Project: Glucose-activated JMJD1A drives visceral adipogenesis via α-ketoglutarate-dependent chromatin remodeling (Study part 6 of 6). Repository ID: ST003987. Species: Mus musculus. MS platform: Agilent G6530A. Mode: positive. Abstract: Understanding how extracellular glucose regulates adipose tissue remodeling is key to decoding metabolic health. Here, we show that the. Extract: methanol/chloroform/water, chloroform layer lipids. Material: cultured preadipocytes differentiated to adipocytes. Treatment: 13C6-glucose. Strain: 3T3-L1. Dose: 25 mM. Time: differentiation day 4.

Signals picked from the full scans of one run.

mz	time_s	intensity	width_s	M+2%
205.144	1026	2.2e2	7	-
111.089	1028	4.3e2	24	-
185.118	1028	3.0e2	13	-
143.115	1028	2.6e2	3	-
241.214	1028	3.7e2	35	-
908.803	1028	3.4e2	14	-
324.231	1028	2.5e2	9	-
101.066	1028	2.4e2	5	-
237.183	1029	4.2e2	3	-
424.262	1029	4.0e2	52	-
241.176	1030	3.8e2	9	-
150.025	1030	3.7e2	6	-
419.315	1030	3.5e2	82	-
891.812	1030	3.2e2	3	-
239.147	1030	2.4e2	11	-
848.767	1030	2.2e2	21	-
406.217	1031	5.0e2	111	-
127.081	1032	3.4e2	19	-
928.827	1032	2.7e2	25	-
155.071	1032	2.6e2	7	-
435.320	1032	2.5e2	52	-
156.154	1032	2.3e2	11	-
101.070	1032	2.6e2	9	-
448.283	1033	3.3e2	44	-
860.797	1033	2.4e2	13	-
200.969	1033	2.4e2	8	-
426.364	1034	3.8e2	7	-
241.171	1034	3.1e2	8	-
690.614	1034	3.2e2	10	-
884.796	1034	3.1e2	11	-
374.253	1034	2.3e2	11	-
902.806	1034	2.2e2	11	-
280.160	1035	4.4e2	23	-
283.267	1035	2.6e2	7	-
253.189	1035	2.4e2	6	-
408.215	1036	2.5e2	19	-
523.505	1036	3.2e2	7	-
226.196	1036	3.2e2	21	-
281.211	1036	3.2e2	11	-
183.092	1036	2.9e2	7	-
885.808	1036	2.7e2	7	-
404.237	1036	2.3e2	4	-
109.075	1037	4.0e2	7	-
434.245	1037	2.6e2	15	-
422.232	1037	2.2e2	44	-
269.215	1038	5.6e2	32	-
437.344	1038	2.3e2	17	-
202.143	1038	2.9e2	13	-
127.111	1039	3.3e2	17	-
472.429	1039	3.0e2	8	-
168.122	1040	2.2e2	12	-
249.205	1040	2.5e2	19	-
253.180	1040	2.4e2	8	-
269.211	1041	4.6e2	9	-
155.107	1041	3.2e2	5	-
143.116	1041	2.6e2	13	-
163.135	1041	2.5e2	14	-
403.232	1042	6.5e2	58	-
241.176	1042	3.6e2	15	-
910.818	1042	3.5e2	9	-
203.123	1042	3.2e2	22	-
129.056	1042	2.1e2	13	-
336.325	1042	2.8e2	9	-
141.113	1042	2.7e2	13	-
112.045	1042	2.3e2	9	-
207.160	1043	4.5e2	36	-
101.066	1043	3.0e2	12	-
172.098	1043	2.9e2	6	-
822.771	1043	2.7e2	9	-
169.085	1044	2.7e2	10	-
283.264	1044	2.6e2	8	-
144.101	1044	2.3e2	19	-
308.294	1045	3.0e2	26	-
127.148	1045	2.4e2	11	-
123.049	1045	2.3e2	30	-
852.804	1046	3.1e2	7	-
139.116	1046	2.6e2	14	-
113.060	1046	2.3e2	5	-
296.242	1048	6.0e2	58	-
241.214	1048	3.0e2	5	-
255.232	1048	5.1e2	7	-
924.008	1048	2.8e2	9	-
428.379	1049	4.3e2	25	-
122.096	1049	3.5e2	15	-
207.163	1050	4.1e2	18	-
130.088	1050	2.4e2	15	-
472.429	1050	2.4e2	5	-
105.068	1050	5.4e2	19	-
311.310	1050	5.3e2	21	-
237.179	1050	3.6e2	4	-
133.087	1050	3.2e2	34	-
272.258	1051	2.7e2	9	-
168.123	1051	2.5e2	15	-
188.131	1052	4.2e2	9	-
128.107	1052	2.9e2	16	-
313.326	1052	2.2e2	17	-
226.199	1052	3.4e2	15	-
113.062	1052	2.6e2	12	-
327.075	1052	2.4e2	3	-
848.785	1053	2.6e2	10	-
141.092	1053	2.4e2	8	-
932.856	1053	2.3e2	7	-
285.292	1053	2.2e2	5	-
308.294	1054	2.9e2	39	-
123.118	1054	2.6e2	5	-
175.132	1054	2.6e2	9	-
876.796	1054	2.5e2	11	-
426.367	1054	4.8e2	25	-
101.068	1054	4.0e2	10	-
115.077	1054	2.8e2	13	-
320.197	1054	2.2e2	6	-
172.147	1055	5.1e2	11	-
930.839	1055	5.0e2	7	-
188.129	1055	4.6e2	11	-
239.145	1055	2.4e2	3	-
924.021	1055	2.2e2	5	-
930.845	1056	4.7e2	13	-
155.073	1056	2.6e2	3	-
282.276	1056	4.0e2	5	-
111.088	1056	3.0e2	5	-
666.615	1057	4.7e2	15	-
199.171	1057	4.3e2	85	-
269.219	1058	4.8e2	10	-
100.114	1058	3.7e2	5	-
866.814	1058	3.2e2	11	-
205.141	1058	2.5e2	13	-
834.779	1058	2.3e2	4	-
139.081	1058	2.1e2	7	-
931.846	1058	3.2e2	16	-
101.107	1059	5.0e2	42	-
107.070	1060	2.9e2	9	-
253.210	1060	2.3e2	7	-
169.125	1060	2.2e2	8	-
311.315	1061	4.4e2	12	-
324.231	1061	2.2e2	5	-
810.786	1062	4.4e2	7	-
241.213	1062	3.9e2	11	-
255.232	1062	3.8e2	23	-
347.243	1062	2.4e2	49	-
185.119	1062	3.3e2	7	-
112.076	1062	3.3e2	11	-
109.074	1062	2.9e2	9	-
340.351	1062	2.2e2	11	-
122.094	1063	3.9e2	15	-
127.148	1064	3.2e2	3	-
112.043	1064	2.2e2	3	-
403.232	1064	6.8e2	41	-
111.091	1064	4.0e2	15	-
203.124	1064	2.6e2	8	-
219.175	1065	4.2e2	8	-
269.245	1065	2.9e2	4	-
281.211	1065	2.9e2	17	-
287.221	1065	2.2e2	15	-
552.608	1066	7.2e2	9	-
241.175	1066	3.8e2	31	-
144.105	1066	2.4e2	8	-
565.552	1066	3.0e2	13	-
308.294	1067	2.9e2	39	-
892.826	1067	2.8e2	11	-
127.080	1067	2.8e2	5	-
272.259	1067	2.6e2	18	-
269.214	1068	4.6e2	13	-
105.066	1068	3.6e2	5	-
838.807	1068	3.0e2	11	-
122.097	1069	3.6e2	17	-
564.540	1069	7.1e2	11	-
188.127	1069	5.7e2	17	-
172.146	1069	5.5e2	8	-
401.285	1069	5.3e2	3	-
127.113	1069	3.5e2	9	-
282.275	1069	3.4e2	11	-
448.286	1070	3.2e2	17	-
149.065	1070	2.5e2	11	-
313.331	1070	2.4e2	7	-
125.097	1071	3.3e2	10	-
203.121	1071	2.6e2	5	-
139.078	1071	2.3e2	7	-
207.161	1072	4.4e2	5	-
235.166	1073	3.2e2	8	-
589.550	1073	2.7e2	11	-
472.436	1073	2.6e2	40	-
114.109	1074	5.6e2	87	-
280.161	1074	5.0e2	42	-
424.264	1074	3.8e2	21	-
155.072	1074	2.3e2	5	-
147.065	1075	2.1e2	12	-
139.118	1075	2.9e2	20	-
143.118	1075	2.2e2	7	-
127.084	1076	3.6e2	8	-
112.077	1076	2.6e2	8	-
175.161	1076	2.2e2	15	-
311.312	1077	5.5e2	12	-
281.214	1077	2.8e2	5	-
172.147	1077	5.1e2	11	-
101.064	1077	3.0e2	7	-
327.075	1077	2.4e2	17	-
117.093	1077	2.4e2	4	-
130.084	1077	2.3e2	6	-
437.344	1077	2.2e2	46	-
269.218	1078	4.4e2	12	-
283.263	1078	3.9e2	25	-
854.059	1078	3.0e2	53	-
196.129	1078	2.6e2	4	-
367.373	1079	2.6e2	16	-
472.433	1079	2.3e2	18	-
111.088	1080	4.6e2	52	-
130.088	1080	2.7e2	7	-
202.146	1080	2.5e2	17	-
205.142	1080	2.5e2	4	-
241.214	1080	2.4e2	15	-
227.200	1080	2.3e2	13	-
408.214	1080	2.3e2	11	-
366.374	1081	6.1e2	7	-
107.071	1081	3.3e2	10	-
101.067	1081	3.1e2	11	-
402.287	1081	2.6e2	22	-
434.249	1081	2.6e2	31	-
311.309	1081	4.3e2	3	-
133.087	1081	2.4e2	18	-
188.129	1082	3.6e2	9	-
435.318	1082	2.8e2	7	-
300.289	1082	2.2e2	19	-
366.370	1083	7.5e2	46	-
255.232	1083	4.3e2	3	-
419.317	1083	2.6e2	10	-
822.758	1083	2.4e2	21	45
388.265	1083	3.1e2	7	-
413.266	1084	3.9e2	36	-
163.134	1085	3.1e2	8	-
168.119	1085	3.1e2	13	-
300.256	1085	2.4e2	7	-
880.831	1085	7.0e2	9	24
297.245	1085	3.2e2	20	-
261.149	1086	5.3e2	90	-
207.159	1086	3.7e2	5	-
127.114	1086	3.2e2	17	-
149.062	1086	2.5e2	6	-
271.223	1086	2.3e2	3	-
168.036	1087	5.0e2	31	-
114.107	1087	3.7e2	6	-
101.063	1087	2.8e2	7	-
253.210	1087	2.6e2	13	-
206.150	1087	2.4e2	7	-
155.109	1087	2.8e2	5	-
272.256	1087	2.3e2	5	-
336.325	1087	2.2e2	5	-
115.077	1088	3.2e2	9	-
313.327	1088	2.5e2	15	-
850.786	1088	2.2e2	48	-
169.089	1088	2.2e2	15	-
241.214	1089	2.8e2	13	-
249.203	1089	2.7e2	18	-
111.091	1089	2.8e2	6	-
203.123	1089	2.5e2	6	-
822.747	1090	2.3e2	22	-
121.101	1090	2.2e2	11	-
124.093	1091	2.2e2	11	-
324.231	1091	2.2e2	32	-
924.013	1092	2.8e2	21	-
143.119	1092	2.4e2	8	-
199.170	1093	4.4e2	101	-
188.127	1093	4.4e2	5	-
424.259	1093	3.7e2	37	-
175.159	1093	2.3e2	11	-
185.116	1093	4.2e2	113	-
136.110	1093	2.4e2	13	-
139.115	1093	2.4e2	11	-
101.069	1094	2.5e2	6	-
127.110	1095	3.0e2	7	-
178.122	1095	2.5e2	5	-
401.290	1095	6.2e2	34	-
933.868	1095	2.6e2	15	-
371.318	1095	2.2e2	15	-
122.097	1096	4.5e2	6	-
109.075	1096	3.0e2	9	-
127.081	1096	2.9e2	15	-
435.321	1096	2.6e2	19	-
409.382	1096	2.2e2	19	-
107.070	1097	2.8e2	10	-
175.132	1097	2.5e2	6	-
402.286	1097	2.5e2	52	-
227.199	1097	2.4e2	9	-
147.113	1097	4.1e2	7	-
255.232	1098	4.9e2	31	-
188.130	1098	3.4e2	5	-
283.267	1098	3.2e2	22	-
168.039	1098	2.9e2	7	-
149.062	1099	2.7e2	4	-
125.099	1099	2.2e2	13	-
932.859	1099	3.6e2	15	-
139.120	1099	2.7e2	8	-
145.097	1099	2.6e2	13	-
144.105	1099	2.3e2	8	-
172.099	1099	2.2e2	12	-
472.429	1099	2.2e2	7	-
428.378	1100	3.1e2	7	-
253.187	1100	3.0e2	13	-
371.356	1100	2.6e2	11	-
272.257	1100	2.2e2	5	-
133.091	1101	2.8e2	7	-
284.292	1101	6.6e2	4	-
114.094	1101	2.6e2	5	-
347.244	1101	2.3e2	9	-
113.063	1101	2.3e2	10	-
163.132	1101	2.2e2	4	-
116.109	1102	5.8e2	7	-
282.279	1102	3.5e2	12	-
241.176	1102	2.8e2	6	-
167.108	1102	2.4e2	25	-
213.148	1102	2.3e2	3	-
419.313	1103	3.5e2	25	-
226.200	1103	3.2e2	16	-
437.342	1103	2.4e2	29	-
105.066	1103	5.6e2	8	-
239.150	1103	2.4e2	27	-
172.146	1105	6.5e2	27	-
241.173	1105	3.0e2	14	-
340.351	1105	2.3e2	36	-
408.213	1105	2.2e2	6	-
308.294	1105	3.2e2	24	-
269.213	1106	5.6e2	38	-
127.111	1106	3.8e2	9	-
371.348	1106	2.4e2	7	-
365.358	1107	5.9e2	20	-
472.437	1107	2.1e2	7	-
281.212	1107	3.8e2	21	-
114.107	1108	4.7e2	16	-
101.067	1108	2.9e2	13	-
205.146	1108	2.5e2	12	-
150.026	1109	4.7e2	86	-
127.148	1109	3.1e2	3	-
109.101	1109	4.6e2	18	-
253.210	1109	2.9e2	10	-
172.151	1110	5.8e2	9	-
362.340	1110	3.6e2	25	-
188.128	1111	4.6e2	20	-
224.129	1111	4.4e2	78	-
143.114	1111	2.1e2	7	-
109.075	1111	3.4e2	7	-
241.172	1111	2.9e2	9	-
241.177	1112	3.5e2	7	-
448.286	1112	2.7e2	25	-
313.330	1112	2.6e2	23	-
435.320	1112	2.6e2	13	-
249.203	1112	2.5e2	34	-
205.142	1113	2.8e2	20	-
109.072	1113	2.8e2	7	-
226.196	1113	2.7e2	7	-
165.080	1113	2.2e2	5	-
388.269	1113	3.9e2	31	-
311.310	1114	5.1e2	33	-
156.149	1114	2.2e2	5	-
155.071	1115	2.6e2	19	-
269.217	1115	4.0e2	3	-
169.087	1115	2.9e2	13	-
419.309	1115	2.8e2	5	-
404.234	1115	2.4e2	18	-
145.099	1116	2.6e2	13	-
565.553	1117	5.3e2	13	-
163.134	1117	4.2e2	40	-
297.245	1117	2.4e2	20	-
300.258	1117	2.4e2	7	-
313.332	1117	2.3e2	5	-
537.524	1117	3.4e2	13	-
282.279	1117	2.9e2	19	-
396.352	1118	4.2e2	41	-
122.096	1119	4.3e2	17	-
255.228	1119	4.1e2	4	-
125.098	1119	2.7e2	5	-
207.161	1120	3.8e2	34	-
281.214	1120	3.5e2	7	-
171.101	1120	2.3e2	21	-
296.244	1121	5.0e2	20	-
281.207	1121	3.6e2	7	-
117.097	1121	2.5e2	7	-
125.070	1121	2.4e2	25	-
864.831	1121	4.6e2	11	-
178.123	1121	2.2e2	9	-
203.121	1122	3.2e2	18	-
241.177	1122	3.0e2	9	-
202.141	1122	2.7e2	5	-
566.554	1122	2.6e2	4	-
117.094	1122	2.6e2	15	-
563.537	1122	2.2e2	11	-
365.361	1123	4.6e2	3	-
311.315	1123	4.2e2	9	-
168.123	1123	3.4e2	17	-
113.064	1123	2.5e2	5	-
105.034	1123	2.2e2	21	-
114.109	1123	4.2e2	6	-
591.571	1123	2.8e2	13	-
112.075	1123	2.6e2	16	-
371.315	1123	2.3e2	21	-
401.293	1124	5.7e2	10	-
139.117	1124	3.0e2	7	-
282.274	1124	2.6e2	7	-
153.093	1124	2.3e2	13	-
388.270	1125	3.3e2	22	-
130.086	1125	3.2e2	9	-
854.051	1125	2.3e2	9	-
